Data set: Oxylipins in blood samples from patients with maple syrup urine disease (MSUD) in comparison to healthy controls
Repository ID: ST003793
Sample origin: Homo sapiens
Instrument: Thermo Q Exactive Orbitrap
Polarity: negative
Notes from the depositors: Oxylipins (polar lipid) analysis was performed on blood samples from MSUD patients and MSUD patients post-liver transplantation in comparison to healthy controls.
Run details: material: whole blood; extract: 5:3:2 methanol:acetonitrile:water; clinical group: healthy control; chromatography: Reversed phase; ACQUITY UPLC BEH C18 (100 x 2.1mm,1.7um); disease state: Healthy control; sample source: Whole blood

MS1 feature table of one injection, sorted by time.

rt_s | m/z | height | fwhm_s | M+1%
79 | 411.983 | 3.5e5 | 68 | -
79 | 308.916 | 2.5e5 | 46 | -
79 | 362.920 | 2.3e5 | 53 | -
79 | 448.004 | 1.4e5 | 34 | -
79 | 210.124 | 1.4e5 | 46 | -
79 | 343.978 | 9.2e4 | 16 | -
79 | 576.911 | 5.1e5 | 60 | -
79 | 558.900 | 5.0e5 | 64 | -
79 | 335.874 | 4.2e5 | 57 | -
79 | 384.901 | 1.8e5 | 55 | -
79 | 282.991 | 1.1e5 | 4 | -
79 | 377.921 | 9.4e4 | 14 | -
80 | 280.993 | 1.0e5 | 3 | -
80 | 386.159 | 1.6e5 | 6 | -
80 | 216.909 | 1.2e5 | 39 | -
80 | 385.851 | 9.1e4 | 39 | -
80 | 287.938 | 1.5e5 | 49 | -
80 | 347.125 | 9.9e4 | 4 | -
80 | 189.007 | 9.9e4 | 16 | -
81 | 157.097 | 2.2e5 | 29 | -
81 | 154.086 | 1.9e5 | 50 | -
81 | 256.130 | 1.8e5 | 49 | -
81 | 578.227 | 1.5e5 | 3 | -
81 | 222.124 | 1.4e5 | 56 | -
81 | 199.108 | 1.4e5 | 45 | -
81 | 549.170 | 2.7e5 | 9 | -
81 | 210.077 | 1.9e5 | 6 | -
81 | 182.081 | 1.4e5 | 20 | -
81 | 164.934 | 1.2e5 | 50 | -
81 | 274.082 | 1.1e5 | 7 | -
81 | 201.113 | 1.0e5 | 13 | -
81 | 377.136 | 9.3e4 | 7 | -
83 | 311.141 | 1.8e5 | 4 | -
83 | 271.119 | 1.6e5 | 8 | -
83 | 456.201 | 2.9e5 | 7 | -
83 | 276.128 | 2.5e5 | 13 | -
83 | 216.124 | 1.1e5 | 19 | -
83 | 514.186 | 9.3e4 | 10 | -
83 | 213.124 | 1.1e5 | 31 | -
83 | 179.038 | 1.0e5 | 4 | -
